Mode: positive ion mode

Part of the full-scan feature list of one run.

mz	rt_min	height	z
213.138	2.81	6.0e3	-
322.107	2.81	9.1e3	-
161.558	2.81	6.5e3	-
299.092	2.81	5.0e3	-
281.082	2.81	5.0e3	-
170.563	2.81	4.6e3	-
438.442	2.81	3.4e3	-
340.119	2.81	3.2e3	-
469.262	2.82	2.4e4	-
590.953	2.82	2.1e4	3
136.062	2.82	1.8e4	-
866.949	2.82	1.2e4	2
585.631	2.82	9.9e3	3
548.285	2.82	7.8e3	-
547.793	2.82	7.1e3	-
547.543	2.82	6.5e3	2
289.118	2.82	5.9e3	-
148.061	2.82	5.1e3	-
430.230	2.82	5.0e3	-
265.116	2.82	4.8e3	-
444.222	2.82	4.2e3	-
617.324	2.82	3.8e3	-
695.349	2.82	3.3e3	1
438.233	2.82	3.2e3	-
579.306	2.82	2.1e4	-
443.720	2.82	2.0e4	-
443.469	2.82	2.0e4	2
434.732	2.82	1.1e4	-
593.311	2.82	8.7e3	2
398.702	2.82	8.3e3	2
519.780	2.82	7.6e3	2
603.601	2.82	5.9e3	3
598.286	2.82	5.3e3	3
395.882	2.82	4.5e3	3
453.207	2.82	4.3e3	-
452.956	2.82	3.8e3	2
419.237	2.82	3.5e3	-
605.605	2.82	3.2e3	-
354.977	2.82	3.2e3	-
439.475	2.82	3.1e3	2
521.778	2.83	4.5e3	1
617.317	2.83	3.3e3	-
459.276	2.83	5.1e3	-
257.979	2.83	4.7e3	-
315.168	2.83	4.5e3	-
310.173	2.83	3.6e3	-
481.260	2.84	1.9e4	1
619.314	2.84	5.4e3	-
235.181	2.84	2.2e4	1
601.986	2.84	8.2e3	3
126.990	2.84	4.9e3	-
185.114	2.84	4.9e3	-
451.995	2.85	9.5e3	-
451.740	2.85	9.2e3	2
316.052	2.85	4.1e3	-
217.038	2.85	3.5e3	-
461.228	2.85	3.3e3	-
447.747	2.85	5.6e3	2
447.999	2.85	5.0e3	-
596.655	2.85	4.3e3	3
262.156	2.85	3.8e3	-
388.225	2.85	3.7e3	1
554.259	2.86	4.6e3	-
394.202	2.86	3.6e3	-
554.602	2.86	3.4e3	-
236.073	2.86	3.3e3	-
478.990	2.87	8.5e3	-
538.640	2.87	5.5e3	3
236.999	2.87	4.8e3	-
470.254	2.87	1.6e4	-
403.982	2.87	7.9e3	2
404.231	2.87	7.8e3	-
638.313	2.87	5.5e3	3
501.603	2.87	5.0e3	-
147.035	2.87	4.7e3	-
422.213	2.87	4.6e3	2
422.464	2.87	3.4e3	-
393.955	2.88	1.1e4	-
479.237	2.88	8.6e3	-
402.940	2.88	7.5e3	-
785.393	2.88	6.6e3	2
580.830	2.88	6.4e3	2
474.911	2.88	6.3e3	-
536.582	2.88	6.2e3	3
638.645	2.88	5.0e3	3
724.380	2.89	5.2e3	1
577.297	2.89	5.1e3	2
416.251	2.89	1.1e4	2
577.554	2.89	8.0e3	-
273.955	2.89	5.9e3	-
562.624	2.90	8.8e3	3
183.091	2.90	8.3e3	-
218.977	2.90	4.6e3	-
256.954	2.90	3.2e3	-
165.047	2.91	6.8e3	-
257.979	2.91	5.0e3	-
218.974	2.91	5.0e3	-
520.332	2.91	2.0e4	1
525.286	2.91	1.4e4	-
517.284	2.91	8.0e3	2
